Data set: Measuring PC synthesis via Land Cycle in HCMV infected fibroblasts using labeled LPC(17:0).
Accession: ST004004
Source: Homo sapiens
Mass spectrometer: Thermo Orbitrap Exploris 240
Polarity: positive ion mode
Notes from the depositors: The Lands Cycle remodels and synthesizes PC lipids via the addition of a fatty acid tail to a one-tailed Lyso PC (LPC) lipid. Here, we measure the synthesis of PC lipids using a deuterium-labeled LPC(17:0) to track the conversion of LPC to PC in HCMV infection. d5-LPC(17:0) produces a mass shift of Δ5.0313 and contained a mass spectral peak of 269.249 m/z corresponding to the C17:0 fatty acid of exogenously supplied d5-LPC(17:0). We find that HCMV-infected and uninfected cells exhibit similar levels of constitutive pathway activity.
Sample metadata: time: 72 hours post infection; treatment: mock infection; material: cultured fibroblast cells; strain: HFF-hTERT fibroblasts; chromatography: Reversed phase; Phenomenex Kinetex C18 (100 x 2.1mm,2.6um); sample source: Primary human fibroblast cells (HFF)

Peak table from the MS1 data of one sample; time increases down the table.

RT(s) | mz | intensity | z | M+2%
739 | 899.7349 | 7.8e4 | - | -
739 | 663.6108 | 7.7e4 | - | -
739 | 768.7065 | 6.6e4 | - | -
740 | 724.6957 | 7.9e5 | 1 | -
740 | 750.7112 | 6.9e5 | 1 | -
740 | 1340.1631 | 4.5e5 | 1 | 97
740 | 843.7397 | 2.8e5 | 1 | -
740 | 603.5345 | 2.6e5 | 1 | -
740 | 880.8310 | 1.7e5 | - | -
740 | 928.8434 | 1.5e5 | 1 | 69
740 | 489.4152 | 1.3e5 | - | -
740 | 228.9655 | 1.1e5 | - | -
740 | 646.4733 | 8.1e4 | - | -
740 | 736.5622 | 8.1e4 | - | -
740 | 720.4099 | 7.5e4 | - | -
740 | 624.6558 | 6.6e4 | - | -
741 | 706.6489 | 7.2e5 | 1 | 14
741 | 790.7425 | 4.3e5 | 1 | -
741 | 1358.2531 | 3.0e5 | - | -
741 | 914.8152 | 3.0e5 | - | -
741 | 1063.8657 | 2.1e5 | 1 | 49
741 | 1559.3753 | 2.1e5 | 1 | -
741 | 1010.9095 | 5.2e5 | 1 | -
741 | 711.6041 | 3.7e5 | 1 | -
741 | 1307.2338 | 2.7e5 | 1 | 47
741 | 996.8942 | 1.4e5 | 1 | -
741 | 288.9219 | 6.1e4 | - | -
742 | 1312.1897 | 4.0e5 | 1 | -
742 | 931.7708 | 3.2e5 | 1 | -
742 | 975.7585 | 1.1e5 | 1 | -
742 | 969.8651 | 9.5e4 | - | -
742 | 726.7120 | 9.1e4 | - | -
743 | 740.7276 | 4.6e5 | 1 | -
743 | 656.6334 | 2.5e5 | 1 | -
743 | 915.8188 | 1.4e5 | - | -
743 | 1350.2054 | 8.8e4 | - | -
743 | 992.7488 | 8.2e4 | - | -
743 | 1352.2140 | 7.6e4 | - | -
743 | 1301.1917 | 7.2e4 | - | -
743 | 808.7741 | 7.1e4 | - | -
